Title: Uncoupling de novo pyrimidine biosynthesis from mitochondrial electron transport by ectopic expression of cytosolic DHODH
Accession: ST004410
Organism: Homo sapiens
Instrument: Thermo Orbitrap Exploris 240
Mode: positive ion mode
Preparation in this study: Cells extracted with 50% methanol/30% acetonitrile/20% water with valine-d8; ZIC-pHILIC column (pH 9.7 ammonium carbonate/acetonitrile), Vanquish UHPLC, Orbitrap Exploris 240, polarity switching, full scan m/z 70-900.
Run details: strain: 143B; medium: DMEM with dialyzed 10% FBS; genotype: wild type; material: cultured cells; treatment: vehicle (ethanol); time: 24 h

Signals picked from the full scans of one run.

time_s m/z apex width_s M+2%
95 882.950 2.8e5 4 -
95 219.134 2.6e5 7 -
95 215.139 2.2e5 11 -
95 591.242 2.0e5 4 -
95 178.086 1.8e5 10 -
95 178.123 1.7e5 19 -
95 155.070 1.5e5 12 -
95 146.096 1.5e5 12 -
95 318.155 1.3e5 4 -
95 244.118 1.2e5 11 -
95 154.086 9.1e4 8 -
96 216.066 2.3e5 28 -
96 156.981 2.3e5 14 -
96 138.091 1.5e5 12 -
96 90.091 1.1e5 30 -
96 518.203 8.6e4 6 -
97 323.089 4.8e5 7 -
97 146.165 4.8e5 22 -
97 86.060 4.6e5 23 -
97 250.051 4.3e5 26 -
97 156.102 2.9e5 10 -
97 174.112 2.8e5 14 -
97 148.043 2.6e5 8 -
97 315.159 1.5e5 11 -
97 401.195 1.4e5 6 -
97 142.948 9.5e4 22 -
97 303.145 9.4e4 7 -
98 375.099 6.2e5 6 -
98 168.123 5.0e5 14 -
98 330.191 3.0e5 13 -
98 89.060 2.5e5 15 -
98 170.096 1.6e5 14 -
98 397.081 1.5e5 5 -
98 160.097 1.3e5 13 -
98 423.183 9.5e4 22 -
98 176.038 8.4e4 10 -
98 220.935 8.1e4 20 -
99 156.081 4.4e5 8 23
99 212.099 2.5e5 12 -
99 173.128 8.6e4 9 -
99 89.107 8.2e4 24 -
99 199.169 8.0e4 36 -
100 172.097 9.3e5 12 -
100 206.139 5.8e5 12 -
100 130.086 3.8e5 22 -
100 227.175 2.4e5 7 -
100 142.086 1.9e5 12 -
100 116.071 1.2e5 26 -
100 128.071 7.7e4 21 -
101 271.075 6.2e5 12 -
101 146.027 3.3e5 9 -
101 220.112 2.7e5 9 -
101 235.080 2.0e5 32 -
101 526.226 1.0e5 7 -
101 198.953 8.3e4 17 -
101 144.081 7.5e4 7 -
102 355.064 1.1e6 13 5
102 134.081 4.4e5 14 -
102 399.028 2.3e5 21 -
102 610.115 8.3e4 18 -
102 146.081 7.4e4 19 -
103 160.076 2.4e5 10 -
103 246.145 9.4e4 13 -
103 306.122 9.3e4 11 -
103 210.196 8.4e4 42 -
104 202.107 7.2e5 10 -
104 184.097 3.0e5 11 -
104 461.211 2.3e5 7 -
104 258.074 2.3e5 11 -
104 453.188 2.1e5 12 -
104 264.082 1.8e5 11 -
104 114.094 1.7e5 8 -
104 509.185 1.6e5 14 -
104 102.091 1.2e5 16 -
104 115.088 8.8e4 8 -
104 143.082 8.2e4 13 -
104 299.094 7.1e4 11 -
105 410.041 7.5e4 17 -
105 255.145 7.2e4 11 -
105 161.092 3.2e5 10 -
105 220.123 2.0e5 10 -
105 144.066 1.1e5 14 -
105 114.095 1.0e5 8 -
105 226.927 7.0e4 10 -
106 139.050 1.5e5 8 -
106 178.107 8.9e4 32 -
106 220.127 7.8e4 7 -
108 188.092 9.0e4 12 -
108 354.036 9.0e4 22 -
109 167.093 3.9e5 12 -
109 110.060 2.1e5 12 -
109 100.039 1.2e5 25 -
109 162.076 9.8e4 12 -
109 166.975 9.1e4 32 -
110 445.165 1.6e5 30 -
112 256.059 9.3e4 27 -
113 296.052 1.0e5 23 -
114 212.090 8.0e4 6 -
114 164.930 7.0e4 26 -
116 212.033 1.3e5 35 -
117 62.982 7.5e4 38 -
118 85.076 5.3e5 4 -
118 103.087 2.8e5 4 -
118 128.954 2.5e5 25 -
122 136.112 8.9e4 26 -
135 98.071 3.3e5 5 -
136 101.071 1.5e5 6 -
136 90.055 1.4e5 45 -
137 85.076 7.0e5 6 -
137 74.060 4.1e5 6 -
137 103.087 2.3e5 6 -
137 680.481 8.5e4 117 -
141 400.244 1.4e5 31 -
142 261.121 3.1e5 21 -
142 175.087 3.0e5 7 -
142 272.259 2.0e5 20 -
142 313.176 1.8e5 13 -
142 225.196 1.6e5 20 -
142 367.173 1.1e5 4 -
142 262.144 8.5e4 10 -
142 326.378 7.2e4 10 -
143 206.139 9.1e5 4 -
143 162.058 5.3e5 3 -
143 332.331 3.8e5 9 -
143 330.203 3.5e5 3 -
143 96.045 3.3e5 5 -
143 283.122 3.2e5 4 -
143 295.165 2.8e5 4 -
143 267.134 2.2e5 3 -
143 187.144 1.8e5 5 -
143 198.149 1.7e5 5 -
143 209.154 1.6e5 4 -
143 131.118 1.5e5 5 -
143 156.138 1.5e5 5 -
143 364.187 1.4e5 3 -
143 89.071 1.4e5 5 -
143 214.144 1.3e5 6 -
143 126.091 1.3e5 5 -
143 399.213 1.2e5 4 -
143 316.285 1.1e5 6 -
143 127.087 1.1e5 6 -
143 190.053 1.1e5 4 -
143 193.134 1.1e5 10 -
143 256.166 1.0e5 8 -
143 183.102 9.9e4 5 -
143 216.159 9.2e4 6 -
143 83.060 8.9e4 43 -
143 227.175 8.7e4 8 -
143 215.103 8.6e4 5 -
143 214.253 8.5e4 11 -
143 314.269 8.5e4 7 -
143 383.218 8.2e4 35 -
143 240.171 8.1e4 9 -
143 155.118 8.0e4 6 -
143 311.185 7.8e4 4 -
143 365.207 7.5e4 26 -
144 120.066 1.3e6 4 -
144 203.139 1.3e6 4 -
144 223.118 1.1e6 5 11
144 326.208 1.1e6 4 -
144 176.038 7.7e5 3 -
144 184.133 7.6e5 4 -
144 218.139 7.4e5 4 -
144 144.066 7.4e5 4 -
144 122.097 6.5e5 5 -
144 204.123 6.2e5 5 -
144 270.155 5.8e5 3 -
144 188.092 5.4e5 5 -
144 316.187 4.6e5 3 -
144 116.107 4.5e5 4 -
144 250.129 4.3e5 5 -
144 537.152 4.2e5 3 -
144 299.095 3.8e5 4 -
144 294.145 3.8e5 3 -
144 215.139 3.8e5 11 -
144 357.214 3.7e5 3 -
144 281.150 3.7e5 4 -
144 314.181 3.5e5 4 -
144 286.176 3.4e5 4 -
144 204.087 3.3e5 5 -
144 202.144 3.3e5 4 -
144 232.154 3.3e5 5 -
144 226.144 3.0e5 4 -
144 198.113 2.9e5 4 -
144 166.050 2.8e5 3 -
144 237.123 2.8e5 4 -
144 214.107 2.7e5 5 -
144 194.081 2.6e5 4 -
144 197.103 2.6e5 5 -
144 102.055 2.6e5 4 -
144 312.192 2.5e5 4 -
144 124.052 2.5e5 6 -
144 244.154 2.5e5 4 -
144 153.091 2.5e5 5 -
144 231.170 2.5e5 4 -
144 210.110 2.5e5 4 -
144 235.119 2.4e5 3 -
144 221.095 2.3e5 4 -
144 414.333 2.3e5 4 -
144 217.155 2.1e5 6 -
